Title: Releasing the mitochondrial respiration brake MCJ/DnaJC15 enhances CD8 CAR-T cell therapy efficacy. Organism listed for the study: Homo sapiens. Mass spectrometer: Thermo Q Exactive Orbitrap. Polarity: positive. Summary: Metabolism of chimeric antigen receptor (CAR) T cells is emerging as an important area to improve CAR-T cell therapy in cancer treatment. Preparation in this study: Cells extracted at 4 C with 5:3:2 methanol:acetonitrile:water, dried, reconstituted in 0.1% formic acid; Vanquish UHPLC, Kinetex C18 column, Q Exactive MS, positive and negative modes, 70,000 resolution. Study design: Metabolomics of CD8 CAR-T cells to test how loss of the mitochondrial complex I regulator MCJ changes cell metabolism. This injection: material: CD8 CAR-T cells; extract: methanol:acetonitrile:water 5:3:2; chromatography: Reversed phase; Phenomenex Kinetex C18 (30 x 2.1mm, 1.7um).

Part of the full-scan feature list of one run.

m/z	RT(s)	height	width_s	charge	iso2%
256.890	12	6.2e4	2	-	-
85.028	12	5.4e4	2	-	-
297.916	12	5.1e4	3	-	-
356.185	12	5.0e4	1	-	-
489.790	12	3.8e4	1	-	-
411.866	12	9.6e4	3	-	-
713.067	12	9.3e4	3	-	-
354.867	12	9.1e4	3	-	-
499.056	12	8.6e4	1	-	-
444.056	12	8.5e4	2	-	-
711.070	12	8.1e4	2	-	-
715.064	12	7.6e4	2	-	-
346.009	12	6.4e4	8	-	-
438.855	12	6.4e4	4	-	-
261.037	12	5.5e4	1	-	-
177.044	12	5.2e4	3	-	-
283.263	12	4.8e4	26	-	-
174.087	12	4.6e4	1	-	-
354.915	12	4.5e4	4	-	-
340.047	12	7.8e4	4	-	-
467.808	12	7.0e4	3	-	-
468.816	12	7.0e4	3	-	-
448.050	12	6.9e4	2	-	-
218.943	12	5.9e4	3	-	-
452.844	12	5.8e4	3	-	-
717.060	12	5.4e4	2	-	-
179.041	12	5.0e4	3	-	-
234.908	12	4.4e4	4	-	-
336.053	12	4.4e4	3	-	-
309.918	12	3.7e4	2	-	-
334.918	12	3.7e4	5	-	-
342.044	12	3.7e4	3	-	-
294.905	12	3.2e4	2	-	-
442.059	12	3.1e4	2	-	-
381.986	12	2.7e4	3	-	-
269.982	13	8.5e4	1	-	-
192.033	13	8.3e4	3	-	-
196.961	13	8.2e4	3	-	-
267.127	13	7.5e4	2	-	-
350.895	13	7.0e4	4	-	-
367.959	13	7.0e4	1	-	-
289.911	13	6.9e4	4	-	-
191.935	13	6.0e4	14	-	-
255.232	13	5.7e4	23	-	-
414.884	13	5.6e4	3	-	-
336.906	13	5.6e4	4	-	-
346.862	13	5.4e4	3	-	-
179.991	13	5.2e4	13	-	-
156.102	13	4.7e4	2	-	-
113.071	13	4.5e4	31	-	-
188.925	13	4.3e4	5	-	-
311.117	13	4.3e4	2	-	-
356.865	13	4.2e4	5	-	-
304.915	13	3.6e4	6	-	-
276.899	13	3.4e4	6	-	-
159.084	13	3.1e4	7	-	-
385.823	13	2.8e4	4	-	-
152.903	13	2.8e4	13	-	-
176.962	13	2.7e4	3	-	-
350.859	13	2.2e4	2	-	-
189.123	13	1.1e5	1	-	-
154.942	13	1.0e5	7	-	-
383.826	13	9.1e4	4	-	-
524.058	13	8.9e4	1	-	-
428.036	13	8.9e4	2	-	-
235.169	13	8.5e4	30	-	-
172.953	13	8.3e4	6	-	-
107.060	13	8.2e4	2	-	-
224.128	13	8.1e4	4	-	-
172.060	13	8.0e4	2	-	-
373.911	13	7.2e4	7	-	-
148.097	13	6.8e4	3	-	-
124.039	13	6.4e4	22	-	-
188.880	13	5.8e4	5	-	-
256.940	13	5.0e4	4	-	-
239.935	13	4.8e4	19	-	-
141.066	13	4.6e4	21	-	-
160.060	13	4.4e4	5	-	-
170.914	13	4.0e4	5	-	-
277.968	13	3.8e4	7	-	-
357.934	13	3.6e4	6	-	-
293.906	13	3.5e4	6	-	-
95.060	13	3.5e4	19	-	-
115.087	13	3.4e4	11	-	-
227.911	13	3.3e4	7	-	-
267.108	13	3.1e4	1	-	-
500.753	13	2.9e4	3	-	-
330.938	13	2.5e4	3	-	-
131.082	13	4.3e4	5	-	-
208.888	13	4.2e4	5	-	-
127.075	13	3.7e4	20	-	-
149.029	13	3.6e4	2	-	-
213.941	13	2.9e4	7	-	-
155.082	14	9.8e4	2	-	-
166.053	14	7.6e4	1	-	-
196.933	14	3.1e4	6	-	-
132.066	14	2.6e4	3	-	-
153.066	14	2.5e4	6	-	-
402.776	14	2.1e4	3	-	-
152.071	14	7.7e4	13	-	-
215.016	14	6.6e4	1	-	-
114.055	14	5.2e4	7	-	-
635.141	15	9.2e4	1	-	-
143.082	15	8.6e4	2	-	-
171.077	15	8.3e4	1	-	-
241.154	15	6.1e4	1	-	-
322.973	15	5.1e4	1	-	-
162.076	15	5.1e4	8	-	-
237.221	15	2.4e4	9	-	-
95.049	15	1.0e5	1	-	-
91.054	15	1.0e5	1	-	-
190.071	15	8.5e4	1	-	-
223.963	15	4.8e4	14	-	-
172.170	15	3.2e4	18	-	-
112.087	15	2.5e4	18	-	-
168.077	15	1.7e4	8	-	-
322.077	15	4.7e4	2	-	-
158.081	15	4.6e4	5	-	-
174.149	15	4.2e4	8	-	-
149.029	15	4.0e4	4	-	-
209.946	15	2.6e4	19	-	-
135.117	15	2.1e4	5	-	-
353.116	15	2.0e4	4	-	-
143.034	16	2.7e4	2	-	-
133.968	16	2.5e4	7	-	-
403.957	16	9.6e4	2	-	-
154.084	16	9.1e4	2	-	-
325.024	16	8.4e4	2	-	-
232.027	16	7.3e4	2	-	-
366.003	16	6.6e4	2	-	-
309.052	16	5.7e4	2	-	-
199.180	16	5.6e4	3	-	-
109.076	16	5.6e4	22	-	-
133.099	16	4.3e4	2	-	-
174.113	16	4.0e4	8	-	-
156.066	16	2.7e4	2	-	-
257.081	16	6.2e4	2	-	-
99.044	16	4.4e4	27	-	-
354.079	16	3.6e4	2	-	-
279.956	16	3.1e4	17	-	-
224.063	16	2.3e4	4	-	-
159.113	17	6.3e4	18	-	-
172.097	17	4.1e4	5	-	-
144.138	17	4.0e4	21	-	-
143.070	17	3.3e4	20	-	-
337.813	17	2.0e4	3	-	-
227.985	17	1.9e4	2	-	-
227.201	17	6.1e4	24	-	-
144.066	17	5.7e4	15	-	-
241.216	17	5.3e4	24	-	-
177.055	17	4.7e4	21	-	-
178.123	17	3.4e4	9	-	-
98.060	17	3.4e4	21	-	-
112.076	17	3.0e4	20	-	-
249.012	17	3.0e4	16	-	-
222.113	17	2.9e4	16	-	-
127.087	17	2.3e4	8	-	-
96.044	18	8.0e4	28	-	-
171.101	18	5.6e4	6	-	-
297.082	18	5.3e4	24	-	-
237.955	18	4.9e4	22	-	-
200.092	18	3.3e4	3	-	-
210.113	18	3.3e4	5	-	-
155.070	18	3.2e4	22	-	-
316.961	18	6.6e4	12	-	-
127.050	18	6.2e4	2	-	-
186.113	18	5.7e4	2	-	-
264.990	18	5.7e4	18	-	-
147.055	18	3.4e4	10	-	-
208.133	18	3.1e4	2	-	-
238.952	18	2.9e4	19	-	-
138.091	18	2.8e4	19	-	-
299.044	18	2.5e4	13	-	-
140.071	18	2.3e4	16	-	-
205.004	18	2.2e4	8	-	-
194.154	18	2.0e4	3	-	-
133.927	18	9.4e4	16	-	-
267.097	18	8.3e4	1	-	-
151.938	18	7.7e4	15	-	-
167.083	18	7.0e4	2	-	-
272.930	18	7.0e4	13	-	-
148.076	18	4.2e4	4	-	-
300.984	18	3.5e4	13	-	-
93.070	18	3.2e4	8	-	-
422.829	18	2.6e4	8	-	-
162.091	18	2.1e4	13	-	-
168.102	18	1.9e4	11	-	-
213.006	19	2.4e4	6	-	-
192.102	19	2.2e4	13	-	-
133.086	19	9.6e4	1	-	-
89.060	19	9.2e4	10	-	-
207.986	19	4.2e4	20	-	-
142.086	19	3.5e4	20	-	-
188.128	19	2.6e4	15	-	-
458.689	19	9.5e4	1	-	-
175.954	19	3.2e4	18	-	-
156.984	20	1.1e5	9	-	-
260.011	20	6.7e4	16	-	-
236.995	20	5.9e4	9	-	-
360.829	20	5.4e4	9	-	-
